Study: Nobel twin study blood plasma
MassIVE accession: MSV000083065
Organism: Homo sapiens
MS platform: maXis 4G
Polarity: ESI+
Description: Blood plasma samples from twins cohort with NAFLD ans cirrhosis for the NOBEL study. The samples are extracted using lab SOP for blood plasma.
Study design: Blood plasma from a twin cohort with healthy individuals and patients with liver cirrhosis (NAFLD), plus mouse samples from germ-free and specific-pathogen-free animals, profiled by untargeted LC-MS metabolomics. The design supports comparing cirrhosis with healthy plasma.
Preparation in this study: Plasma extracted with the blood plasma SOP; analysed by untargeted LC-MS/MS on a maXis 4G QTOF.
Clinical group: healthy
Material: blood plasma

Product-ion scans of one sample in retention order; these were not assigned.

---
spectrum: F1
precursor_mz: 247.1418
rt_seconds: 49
x: [84.906, 86.095, 118.065, 120.082, 141.063, 141.959, 146.060, 155.987, 166.085, 170.061, 185.099, 188.071, 189.070, 190.994, 198.959, 222.988, 237.022, 240.055]
int: [99, 99, 448, 120, 142, 89, 289, 91, 178, 144, 94, 999, 159, 89, 94, 132, 94, 171]

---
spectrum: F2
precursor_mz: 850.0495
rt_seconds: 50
x: [157.909, 159.995, 176.069, 227.082, 245.924, 249.065, 319.004, 326.841, 357.954, 414.744, 471.954, 524.104, 558.160, 648.112, 675.996, 808.002, 809.018, 850.044]
int: [76, 74, 98, 168, 90, 74, 94, 86, 82, 74, 86, 88, 80, 78, 100, 999, 140, 238]

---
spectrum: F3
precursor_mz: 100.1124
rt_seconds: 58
x: [83.085, 100.112]
int: [848, 999]

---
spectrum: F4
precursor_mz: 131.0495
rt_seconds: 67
x: [84.072, 84.960, 86.097, 88.950, 103.055, 104.059, 113.061, 115.040, 131.050]
int: [30, 76, 755, 38, 999, 98, 66, 34, 268]

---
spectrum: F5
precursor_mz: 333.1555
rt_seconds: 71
x: [118.066, 120.080, 121.084, 130.068, 159.092, 166.087, 167.091, 225.104, 316.128]
int: [39, 783, 73, 39, 63, 999, 148, 34, 50]

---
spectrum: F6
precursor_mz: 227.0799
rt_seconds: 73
x: [120.081, 121.087, 149.061, 166.088, 167.090]
int: [999, 102, 52, 924, 82]

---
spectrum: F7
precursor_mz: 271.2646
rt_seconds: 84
x: [95.085, 124.049, 139.049, 150.932, 166.089, 168.948, 169.018, 169.999, 188.020, 195.000, 196.090, 201.058, 201.976, 225.007, 225.104, 261.034, 265.029, 271.263]
int: [122, 119, 122, 104, 155, 104, 151, 155, 140, 119, 133, 111, 119, 183, 108, 111, 133, 999]

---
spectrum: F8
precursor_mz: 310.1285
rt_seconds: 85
x: [98.975, 120.082, 127.112, 130.060, 131.055, 140.069, 165.052, 166.090, 204.038, 231.025, 249.064, 260.257, 265.042, 265.132, 274.085, 282.125, 292.119, 310.132]
int: [202, 464, 252, 212, 222, 262, 212, 257, 217, 394, 212, 272, 212, 207, 207, 222, 444, 999]

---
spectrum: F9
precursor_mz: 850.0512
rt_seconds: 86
x: [175.990, 212.912, 227.926, 322.994, 338.763, 352.795, 432.995, 435.878, 510.883, 522.476, 563.984, 578.010, 665.668, 675.985, 721.481, 735.113, 808.002, 809.008]
int: [92, 118, 141, 108, 134, 95, 105, 92, 157, 92, 103, 108, 98, 110, 90, 95, 999, 259]

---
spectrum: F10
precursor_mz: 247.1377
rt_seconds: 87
x: [84.959, 118.066, 132.100, 137.064, 141.104, 143.076, 144.079, 146.059, 159.032, 159.971, 181.016, 188.070, 189.003, 201.124, 204.986, 207.022, 212.089, 229.119]
int: [457, 160, 204, 155, 151, 253, 422, 484, 226, 422, 173, 999, 204, 422, 151, 186, 511, 235]

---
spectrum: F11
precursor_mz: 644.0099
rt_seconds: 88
x: [165.011, 186.077, 210.053, 247.880, 252.106, 304.932, 309.897, 371.450, 383.143, 384.064, 399.477, 414.873, 429.156, 437.214, 516.963, 556.126, 561.907, 644.009]
int: [63, 87, 63, 57, 67, 85, 79, 73, 102, 57, 61, 61, 67, 77, 73, 59, 59, 999]

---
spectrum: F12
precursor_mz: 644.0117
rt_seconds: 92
x: [132.969, 192.034, 250.943, 285.987, 301.050, 316.862, 328.047, 366.001, 388.894, 444.091, 466.427, 478.565, 479.075, 496.926, 539.133, 541.104, 573.264, 644.012]
int: [117, 129, 117, 125, 121, 129, 218, 133, 189, 149, 210, 125, 177, 157, 169, 125, 157, 999]

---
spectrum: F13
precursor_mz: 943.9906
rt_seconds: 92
x: [159.092, 186.002, 203.054, 221.067, 236.986, 249.078, 315.105, 350.128, 359.076, 411.960, 575.023, 646.873, 724.819, 741.812, 778.809, 809.016, 901.110, 921.991]
int: [531, 655, 437, 531, 452, 531, 484, 515, 999, 562, 624, 452, 593, 624, 468, 531, 500, 531]

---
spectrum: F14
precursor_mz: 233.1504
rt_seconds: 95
x: [81.072, 84.958, 125.986, 130.963, 132.101, 134.977, 143.015, 143.995, 148.988, 162.969, 163.028, 174.124, 174.990, 179.107, 191.983, 208.974, 211.063, 213.022]
int: [151, 999, 495, 151, 400, 198, 155, 508, 310, 245, 650, 164, 168, 168, 146, 146, 151, 142]

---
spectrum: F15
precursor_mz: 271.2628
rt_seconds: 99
x: [76.042, 83.082, 103.077, 107.059, 109.103, 129.128, 139.098, 150.924, 152.013, 156.107, 164.959, 177.162, 181.932, 189.015, 203.045, 213.184, 240.138, 271.266]
int: [91, 91, 100, 106, 91, 131, 103, 131, 86, 177, 143, 106, 114, 80, 103, 74, 80, 999]

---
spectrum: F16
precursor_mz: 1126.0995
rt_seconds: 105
x: [94.954, 146.062, 188.070, 189.074, 203.052, 205.096, 206.100, 209.112, 229.917, 433.951, 661.962, 677.993, 719.962, 851.947, 922.005, 923.007, 944.014, 975.045]
int: [60, 155, 987, 109, 385, 999, 218, 49, 55, 55, 49, 77, 53, 59, 394, 97, 163, 51]

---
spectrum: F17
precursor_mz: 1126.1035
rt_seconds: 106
x: [117.055, 118.066, 144.079, 146.059, 188.071, 189.075, 203.053, 205.097, 206.104, 209.069, 221.058, 553.921, 565.982, 790.000, 922.012, 923.055, 944.001, 944.996]
int: [48, 65, 89, 152, 898, 131, 332, 999, 134, 40, 50, 46, 39, 57, 288, 58, 185, 89]

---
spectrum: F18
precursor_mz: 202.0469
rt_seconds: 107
x: [115.055, 117.060, 118.066, 118.943, 121.092, 130.952, 141.959, 142.051, 142.963, 143.072, 144.078, 146.058, 151.039, 156.031, 159.094, 159.971, 160.966, 188.071]
int: [185, 206, 435, 250, 112, 129, 585, 129, 126, 203, 261, 681, 123, 132, 261, 182, 220, 999]

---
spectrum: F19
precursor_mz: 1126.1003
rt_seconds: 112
x: [118.064, 146.059, 188.072, 189.074, 190.077, 203.053, 205.098, 206.101, 249.061, 413.026, 677.978, 789.990, 922.014, 923.024, 943.994]
int: [47, 240, 999, 102, 59, 144, 781, 134, 42, 36, 35, 35, 371, 83, 73]

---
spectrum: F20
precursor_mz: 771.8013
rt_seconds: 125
x: [110.069, 181.061, 188.073, 205.097, 217.080, 225.095, 238.084, 245.080, 249.103, 267.106, 344.166, 407.168, 409.042, 410.202, 423.118, 496.162, 763.154, 771.799]
int: [88, 127, 97, 99, 271, 97, 73, 225, 82, 96, 83, 75, 75, 75, 81, 83, 78, 999]

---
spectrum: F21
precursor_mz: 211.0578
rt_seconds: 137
x: [125.988, 126.010, 130.063, 132.106, 144.003, 144.030, 151.089, 151.953, 153.038, 154.076, 157.980, 162.001, 162.045, 164.112, 168.025, 168.083, 192.102, 211.057]
int: [62, 55, 42, 48, 58, 59, 61, 40, 48, 41, 50, 70, 41, 40, 57, 43, 120, 999]

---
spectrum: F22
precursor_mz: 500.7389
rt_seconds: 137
x: [84.043, 86.096, 102.056, 130.050, 148.061, 157.104, 197.127, 215.137, 225.123, 243.137, 262.103, 326.159, 327.144, 354.167, 456.170, 473.195, 491.729, 500.739]
int: [751, 651, 894, 508, 866, 458, 524, 966, 524, 657, 558, 486, 491, 800, 558, 999, 613, 939]

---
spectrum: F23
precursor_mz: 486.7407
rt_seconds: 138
x: [86.097, 102.054, 120.066, 181.072, 184.169, 216.103, 240.144, 269.122, 286.150, 361.667, 370.668, 411.177, 413.205, 427.212, 427.731, 476.226, 477.744, 486.744]
int: [999, 203, 945, 156, 158, 140, 205, 312, 292, 152, 526, 174, 176, 363, 285, 172, 176, 161]

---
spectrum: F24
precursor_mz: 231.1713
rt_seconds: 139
x: [86.096, 91.052, 117.073, 125.989, 132.100, 144.008, 144.080, 145.053, 154.131, 162.990, 171.940, 173.135, 181.041, 185.171, 197.119, 213.169, 222.059, 231.173]
int: [188, 88, 128, 183, 293, 105, 100, 113, 88, 110, 90, 100, 93, 128, 100, 103, 100, 999]

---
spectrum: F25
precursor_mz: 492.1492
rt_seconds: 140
x: [84.047, 86.098, 145.064, 171.075, 173.092, 188.074, 193.061, 199.064, 229.153, 238.034, 251.102, 257.094, 294.140, 330.076, 341.184, 413.198, 481.452, 492.151]
int: [435, 597, 312, 469, 380, 318, 285, 307, 346, 285, 279, 469, 301, 430, 318, 374, 273, 999]

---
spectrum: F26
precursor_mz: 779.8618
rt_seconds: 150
x: [84.045, 86.094, 112.086, 126.053, 197.131, 215.138, 229.092, 259.140, 269.125, 270.146, 276.160, 455.191, 685.853, 686.254, 686.362, 686.856, 687.359, 714.366]
int: [55, 59, 42, 43, 69, 79, 63, 59, 46, 42, 49, 57, 999, 48, 708, 345, 99, 110]

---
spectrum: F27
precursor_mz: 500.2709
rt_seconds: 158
x: [86.098, 110.068, 156.074, 173.093, 174.098, 201.125, 225.105, 229.119, 250.947, 279.144, 316.983, 328.182, 371.687, 376.824, 415.830, 497.256, 497.771, 498.187]
int: [105, 62, 75, 999, 182, 138, 71, 245, 72, 65, 66, 119, 93, 66, 81, 71, 74, 62]

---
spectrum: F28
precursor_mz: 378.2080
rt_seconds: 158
x: [120.068, 120.082, 129.103, 147.113, 159.090, 169.133, 170.057, 197.127, 199.109, 205.099, 227.103, 231.112, 288.171, 324.153, 328.673, 329.172, 333.196, 378.205]
int: [195, 175, 124, 106, 433, 353, 86, 367, 86, 124, 210, 116, 177, 143, 999, 164, 193, 441]

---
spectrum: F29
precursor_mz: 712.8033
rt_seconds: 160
x: [86.095, 87.057, 129.102, 173.129, 203.106, 215.141, 231.107, 294.173, 522.248, 607.812, 608.304, 609.801, 618.794, 619.301, 619.801, 654.643, 697.665, 709.292]
int: [160, 170, 178, 114, 142, 130, 192, 126, 148, 186, 148, 128, 999, 366, 366, 122, 170, 144]

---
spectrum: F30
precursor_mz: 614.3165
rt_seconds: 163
x: [99.054, 120.077, 133.062, 141.103, 156.089, 159.090, 165.951, 173.055, 175.045, 201.123, 269.122, 287.137, 317.101, 323.028, 338.120, 364.144, 518.506, 596.292]
int: [61, 79, 105, 105, 87, 68, 61, 172, 68, 341, 64, 999, 138, 87, 79, 70, 70, 94]

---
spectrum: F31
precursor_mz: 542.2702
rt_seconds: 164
x: [110.073, 120.080, 126.054, 129.101, 141.103, 189.088, 204.046, 217.081, 301.074, 445.180, 462.041, 475.249, 523.520, 531.351, 534.755, 539.271, 539.521, 539.764]
int: [382, 424, 230, 410, 226, 391, 396, 741, 396, 239, 249, 387, 235, 253, 230, 465, 999, 511]

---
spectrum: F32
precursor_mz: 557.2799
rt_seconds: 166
x: [102.054, 136.079, 197.130, 226.120, 243.136, 290.153, 299.099, 301.074, 315.073, 443.216, 444.923, 474.724, 482.725, 491.739, 510.258, 528.285, 548.767, 557.280]
int: [563, 389, 453, 221, 295, 221, 268, 251, 225, 228, 241, 235, 302, 342, 416, 258, 285, 999]

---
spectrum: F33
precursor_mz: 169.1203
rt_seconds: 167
x: [107.082, 117.093, 123.017, 124.114, 125.093, 132.092, 136.049, 137.097, 139.050, 141.020, 145.020, 145.073, 146.069, 151.091, 152.076, 154.062, 166.014, 169.119]
int: [141, 121, 158, 131, 121, 111, 111, 124, 208, 111, 168, 148, 121, 111, 107, 141, 107, 999]

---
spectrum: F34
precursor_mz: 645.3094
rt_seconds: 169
x: [141.106, 158.094, 167.084, 185.094, 186.086, 219.128, 220.139, 231.098, 241.088, 259.093, 312.121, 316.189, 317.191, 387.216, 573.504, 627.321, 643.260, 645.304]
int: [108, 91, 193, 268, 113, 110, 92, 323, 96, 237, 118, 999, 276, 102, 185, 102, 97, 731]

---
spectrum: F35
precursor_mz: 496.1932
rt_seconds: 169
x: [120.081, 156.082, 173.092, 188.069, 201.125, 205.098, 229.119, 272.159, 286.158, 294.124, 301.077, 316.131, 328.187, 340.134, 358.140, 376.151, 377.156, 496.193]
int: [48, 36, 999, 73, 340, 55, 204, 83, 37, 39, 43, 54, 158, 69, 53, 46, 57, 36]

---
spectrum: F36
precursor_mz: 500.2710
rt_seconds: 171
x: [110.070, 173.092, 174.095, 201.124, 229.117, 230.121, 300.194, 310.173, 328.188, 329.194, 400.153, 413.178, 429.166, 458.754, 467.985, 478.032, 497.779, 498.281]
int: [33, 999, 91, 205, 102, 34, 35, 45, 111, 49, 33, 36, 32, 34, 34, 38, 34, 76]

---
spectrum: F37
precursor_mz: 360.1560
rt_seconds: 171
x: [120.083, 129.985, 153.072, 167.026, 184.094, 199.047, 223.096, 231.027, 246.099, 249.102, 249.123, 254.179, 261.067, 294.173, 301.074, 333.126, 342.108, 360.158]
int: [330, 148, 207, 152, 178, 161, 169, 152, 152, 190, 165, 165, 178, 152, 999, 152, 174, 394]

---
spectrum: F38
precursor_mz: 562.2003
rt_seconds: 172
x: [129.100, 171.074, 239.113, 279.099, 281.095, 283.119, 314.136, 330.163, 412.907, 418.670, 444.918, 445.253, 460.242, 509.253, 509.949, 534.293, 560.089, 562.195]
int: [317, 253, 234, 260, 275, 238, 219, 268, 241, 241, 633, 283, 253, 385, 287, 279, 241, 999]

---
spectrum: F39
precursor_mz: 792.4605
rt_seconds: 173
x: [101.072, 129.102, 153.086, 197.126, 213.076, 213.121, 239.151, 240.135, 279.092, 301.070, 353.178, 481.275, 552.353, 562.341, 580.344, 581.356, 699.370, 792.462]
int: [79, 310, 61, 98, 72, 248, 99, 225, 138, 79, 232, 62, 190, 111, 471, 82, 67, 999]

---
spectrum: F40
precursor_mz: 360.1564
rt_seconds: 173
x: [86.098, 119.074, 137.084, 178.053, 188.099, 195.037, 215.140, 232.114, 240.785, 241.093, 278.803, 294.148, 300.293, 301.072, 302.076, 303.045, 312.221, 338.190]
int: [119, 77, 93, 93, 77, 109, 75, 83, 79, 105, 77, 77, 119, 999, 144, 81, 81, 119]

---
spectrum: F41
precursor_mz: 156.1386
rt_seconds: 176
x: [80.057, 86.097, 95.084, 106.987, 109.026, 109.099, 111.115, 113.094, 113.969, 114.089, 136.926, 136.948, 141.059, 156.141]
int: [49, 143, 145, 81, 62, 121, 74, 42, 86, 64, 44, 84, 104, 999]

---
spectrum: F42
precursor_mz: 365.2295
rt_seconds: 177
x: [86.098, 88.110, 130.088, 132.103, 148.081, 155.116, 162.863, 166.099, 185.126, 197.038, 201.126, 204.108, 207.090, 215.041, 231.130, 240.142, 251.008, 333.118]
int: [999, 122, 125, 313, 113, 155, 116, 138, 127, 127, 136, 133, 177, 113, 133, 155, 158, 141]

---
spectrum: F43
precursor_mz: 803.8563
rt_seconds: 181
x: [129.104, 136.075, 185.092, 213.085, 216.133, 233.094, 237.125, 278.122, 342.136, 361.153, 379.165, 471.228, 472.221, 489.229, 516.195, 559.747, 603.283, 795.340]
int: [332, 999, 396, 431, 160, 247, 289, 168, 328, 472, 227, 262, 168, 181, 168, 210, 415, 164]

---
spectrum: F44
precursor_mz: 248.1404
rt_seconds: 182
x: [79.052, 84.081, 86.094, 114.068, 118.065, 124.088, 142.067, 146.069, 157.152, 159.090, 159.971, 173.015, 174.016, 180.935, 188.057, 189.005, 195.099, 240.082]
int: [172, 122, 107, 999, 118, 140, 158, 172, 111, 183, 168, 179, 122, 150, 150, 115, 158, 132]

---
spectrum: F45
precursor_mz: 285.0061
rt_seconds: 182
x: [115.057, 117.057, 131.074, 143.074, 145.052, 158.086, 169.051, 197.974, 220.982, 223.973, 224.973, 225.969, 226.974, 239.003, 265.978, 267.978, 268.985, 285.005]
int: [80, 413, 69, 280, 172, 140, 94, 106, 79, 235, 111, 587, 94, 74, 277, 999, 124, 130]

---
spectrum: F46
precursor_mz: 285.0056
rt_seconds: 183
x: [117.059, 131.074, 143.072, 144.046, 145.051, 158.086, 169.052, 211.988, 223.972, 225.968, 238.997, 265.981, 266.984, 267.980, 268.980, 283.111, 285.009]
int: [192, 33, 116, 60, 47, 45, 36, 35, 135, 342, 72, 166, 128, 999, 97, 39, 63]

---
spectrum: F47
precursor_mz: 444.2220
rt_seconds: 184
x: [98.098, 113.028, 116.107, 120.080, 124.057, 133.066, 145.103, 167.083, 182.068, 195.020, 206.093, 263.067, 268.161, 268.192, 269.193, 299.140, 366.100, 444.226]
int: [140, 65, 74, 78, 59, 96, 62, 54, 54, 55, 57, 59, 75, 251, 172, 117, 66, 999]

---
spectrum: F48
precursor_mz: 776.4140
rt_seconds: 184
x: [86.096, 129.103, 182.076, 195.112, 240.133, 296.121, 324.209, 350.219, 351.168, 435.279, 440.177, 556.840, 623.376, 694.002, 704.836, 721.089, 774.735, 776.414]
int: [469, 438, 370, 413, 690, 432, 352, 413, 364, 345, 333, 450, 333, 450, 376, 345, 715, 999]

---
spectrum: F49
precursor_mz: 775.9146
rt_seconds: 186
x: [86.094, 129.098, 136.074, 147.076, 195.115, 240.128, 252.135, 303.171, 314.661, 339.201, 350.229, 389.920, 514.706, 677.892, 693.976, 718.295, 774.371, 775.917]
int: [163, 244, 141, 146, 249, 185, 146, 149, 129, 214, 141, 129, 149, 129, 132, 158, 146, 999]

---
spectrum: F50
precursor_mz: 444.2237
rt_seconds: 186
x: [86.097, 102.093, 130.066, 145.052, 159.081, 175.119, 191.105, 202.106, 205.103, 268.193, 269.187, 288.171, 303.180, 334.725, 335.222, 441.791, 442.283, 444.225]
int: [150, 337, 90, 96, 109, 205, 93, 107, 94, 272, 102, 94, 141, 118, 142, 273, 291, 999]

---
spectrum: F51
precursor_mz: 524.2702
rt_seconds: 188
x: [86.097, 120.085, 121.083, 123.043, 136.076, 145.062, 165.057, 166.057, 182.083, 183.084, 239.103, 267.135, 405.212, 445.250, 477.937, 478.275, 509.962, 510.290]
int: [564, 229, 161, 194, 999, 189, 427, 216, 427, 229, 665, 504, 202, 502, 363, 194, 163, 161]

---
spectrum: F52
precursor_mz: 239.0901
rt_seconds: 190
x: [89.060, 95.083, 105.069, 123.048, 160.904, 161.993, 163.073, 172.967, 177.007, 178.983, 196.219, 197.081, 214.978, 215.043, 215.092, 219.017, 237.033, 239.089]
int: [80, 80, 83, 86, 104, 135, 106, 109, 80, 83, 91, 122, 91, 114, 83, 91, 122, 999]

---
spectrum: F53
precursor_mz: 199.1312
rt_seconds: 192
x: [78.042, 84.960, 96.043, 97.060, 133.992, 142.999, 146.960, 151.077, 153.052, 156.137, 158.973, 170.136, 172.140, 182.151, 183.099, 188.072, 196.240, 199.130]
int: [84, 136, 124, 145, 121, 118, 77, 99, 142, 102, 96, 74, 102, 312, 105, 84, 161, 999]

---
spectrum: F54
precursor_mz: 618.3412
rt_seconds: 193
x: [120.080, 129.102, 184.071, 227.926, 243.937, 247.937, 269.936, 290.931, 309.951, 329.960, 333.197, 351.961, 393.977, 413.980, 477.981, 540.020, 558.016, 618.344]
int: [146, 330, 145, 132, 130, 148, 180, 135, 126, 146, 145, 260, 170, 193, 139, 258, 149, 999]

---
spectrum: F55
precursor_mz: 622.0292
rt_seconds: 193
x: [159.090, 169.135, 188.070, 197.129, 199.105, 227.103, 245.935, 270.122, 274.933, 316.130, 331.951, 431.192, 475.999, 528.245, 540.009, 558.016, 618.843, 622.029]
int: [30, 41, 32, 53, 56, 80, 31, 34, 34, 42, 47, 72, 31, 130, 89, 29, 71, 999]

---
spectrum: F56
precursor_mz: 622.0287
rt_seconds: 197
x: [129.100, 169.134, 188.072, 197.129, 199.108, 227.105, 227.928, 270.123, 316.128, 324.155, 342.169, 431.195, 528.248, 540.005, 618.344, 618.845, 619.345, 622.031]
int: [83, 114, 67, 111, 91, 109, 50, 48, 81, 55, 63, 117, 277, 97, 53, 123, 83, 999]

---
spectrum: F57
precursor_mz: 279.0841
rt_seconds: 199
x: [91.056, 92.049, 112.115, 120.080, 130.097, 133.100, 143.096, 172.072, 174.126, 176.144, 179.069, 212.099, 220.137, 249.026, 261.076, 261.110, 262.156, 279.088]
int: [110, 103, 90, 155, 135, 103, 105, 120, 305, 193, 180, 133, 155, 108, 741, 93, 90, 999]

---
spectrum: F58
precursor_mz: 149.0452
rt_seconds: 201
x: [75.028, 89.943, 97.989, 107.085, 112.969, 116.973, 126.109, 131.033, 131.106, 133.013, 134.013, 149.046]
int: [17, 29, 16, 19, 37, 17, 34, 25, 18, 453, 24, 999]

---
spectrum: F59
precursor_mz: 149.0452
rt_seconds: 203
x: [90.039, 91.063, 107.048, 110.014, 115.002, 116.047, 128.863, 132.964, 133.013, 134.010, 134.992, 137.055, 149.046]
int: [55, 58, 25, 69, 51, 58, 22, 31, 626, 67, 73, 75, 999]

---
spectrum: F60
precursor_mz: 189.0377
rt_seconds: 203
x: [84.960, 121.966, 132.082, 133.018, 143.018, 144.044, 145.054, 146.057, 147.084, 149.044, 151.017, 152.026, 157.029, 166.038, 167.054, 169.035, 174.060, 189.037]
int: [296, 203, 195, 234, 407, 177, 398, 172, 181, 575, 385, 376, 212, 672, 999, 513, 230, 486]

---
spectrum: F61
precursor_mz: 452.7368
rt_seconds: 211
x: [112.089, 120.081, 162.067, 168.103, 197.139, 212.246, 263.140, 268.091, 269.157, 335.133, 354.040, 361.198, 370.196, 372.218, 387.101, 389.221, 395.154, 434.918]
int: [170, 366, 141, 190, 141, 173, 999, 155, 144, 123, 135, 132, 208, 135, 144, 138, 144, 129]

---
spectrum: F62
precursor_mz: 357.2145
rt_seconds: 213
x: [81.070, 123.116, 143.094, 145.050, 156.101, 159.064, 176.092, 202.108, 216.123, 217.130, 242.146, 250.155, 251.155, 263.162, 357.216]
int: [45, 150, 250, 73, 44, 157, 35, 168, 320, 48, 30, 999, 46, 75, 771]

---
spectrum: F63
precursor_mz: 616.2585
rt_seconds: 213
x: [120.081, 129.101, 159.093, 189.085, 217.081, 245.078, 245.939, 264.137, 269.944, 274.932, 288.936, 316.119, 415.973, 558.011, 580.350, 613.107, 613.319, 613.513]
int: [528, 443, 623, 517, 600, 999, 500, 421, 618, 471, 522, 573, 399, 455, 623, 449, 679, 556]

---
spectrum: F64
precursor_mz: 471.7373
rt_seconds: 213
x: [86.096, 132.101, 144.083, 157.099, 159.099, 167.035, 253.092, 255.058, 295.191, 296.151, 297.150, 298.109, 300.920, 316.027, 324.984, 327.227, 354.202, 423.025]
int: [999, 739, 147, 135, 155, 135, 155, 129, 185, 272, 141, 161, 141, 159, 141, 144, 138, 141]

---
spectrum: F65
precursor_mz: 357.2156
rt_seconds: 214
x: [84.081, 99.047, 123.116, 143.094, 145.051, 156.105, 159.065, 202.108, 216.124, 250.155, 251.161, 357.216]
int: [40, 42, 248, 133, 86, 67, 187, 90, 228, 999, 44, 554]

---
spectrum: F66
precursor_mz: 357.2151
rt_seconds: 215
x: [123.120, 132.107, 143.093, 146.924, 159.060, 167.020, 184.001, 202.107, 216.126, 217.128, 227.058, 233.038, 250.155, 251.162, 255.094, 263.169, 334.038, 357.215]
int: [287, 103, 394, 117, 137, 111, 111, 264, 301, 101, 115, 97, 999, 99, 89, 97, 87, 706]

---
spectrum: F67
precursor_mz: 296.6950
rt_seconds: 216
x: [86.097, 87.101, 110.071, 111.074, 132.104, 138.064, 145.049, 161.112, 178.133, 202.106, 206.130, 211.155, 223.155, 234.127, 240.127, 251.149]
int: [886, 55, 999, 91, 442, 91, 49, 44, 231, 56, 48, 42, 317, 39, 31, 347]

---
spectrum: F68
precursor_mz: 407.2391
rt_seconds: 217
x: [84.959, 86.098, 112.073, 120.083, 128.109, 184.078, 245.056, 245.121, 245.193, 277.121, 287.197, 288.201, 323.198, 347.685, 353.200, 377.662, 400.885, 407.233]
int: [79, 236, 80, 79, 581, 77, 77, 103, 201, 121, 999, 209, 177, 90, 87, 77, 79, 251]

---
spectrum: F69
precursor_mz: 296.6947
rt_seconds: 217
x: [86.097, 87.100, 95.087, 107.059, 110.071, 120.080, 132.101, 138.065, 144.102, 178.131, 179.033, 195.093, 223.152, 242.127, 251.150, 252.154, 257.124, 291.031]
int: [663, 68, 132, 71, 999, 77, 345, 82, 68, 189, 71, 95, 144, 153, 370, 100, 71, 77]

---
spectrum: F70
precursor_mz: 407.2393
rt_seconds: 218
x: [86.097, 87.100, 107.087, 128.109, 130.066, 162.096, 166.064, 180.956, 225.181, 230.138, 287.194, 288.206, 299.146, 362.192, 368.090, 383.699, 394.105, 407.242]
int: [186, 194, 178, 201, 194, 166, 182, 162, 201, 249, 999, 221, 170, 174, 217, 194, 174, 209]

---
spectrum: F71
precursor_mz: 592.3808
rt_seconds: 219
x: [110.071, 173.091, 195.081, 213.085, 249.095, 263.137, 322.143, 325.188, 342.240, 350.149, 362.192, 488.238, 539.590, 539.921, 540.259, 540.595, 590.326, 592.378]
int: [98, 89, 83, 114, 93, 119, 85, 97, 171, 92, 149, 271, 999, 538, 203, 137, 123, 164]

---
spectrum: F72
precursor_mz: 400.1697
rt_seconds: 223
x: [120.080, 121.082, 128.068, 147.998, 193.083, 228.073, 234.121, 255.127, 282.131, 314.142, 341.117, 342.659, 343.155, 344.154, 344.654, 364.098, 392.160, 400.168]
int: [541, 84, 81, 72, 73, 82, 93, 89, 124, 86, 84, 234, 185, 82, 113, 87, 76, 999]

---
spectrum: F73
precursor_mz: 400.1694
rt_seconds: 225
x: [120.081, 121.086, 174.095, 253.110, 260.120, 261.116, 262.090, 269.126, 282.125, 318.124, 322.106, 327.137, 333.795, 342.658, 343.158, 343.659, 392.138, 400.169]
int: [175, 27, 19, 22, 19, 32, 23, 59, 30, 62, 22, 41, 18, 120, 27, 27, 24, 999]

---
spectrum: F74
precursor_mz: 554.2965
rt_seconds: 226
x: [84.043, 129.103, 132.099, 146.060, 183.152, 188.070, 189.074, 197.125, 205.098, 206.095, 225.122, 226.126, 240.135, 353.184, 528.243, 529.252, 545.296, 552.503]
int: [197, 466, 178, 212, 155, 475, 226, 186, 190, 136, 146, 136, 158, 306, 999, 301, 143, 136]
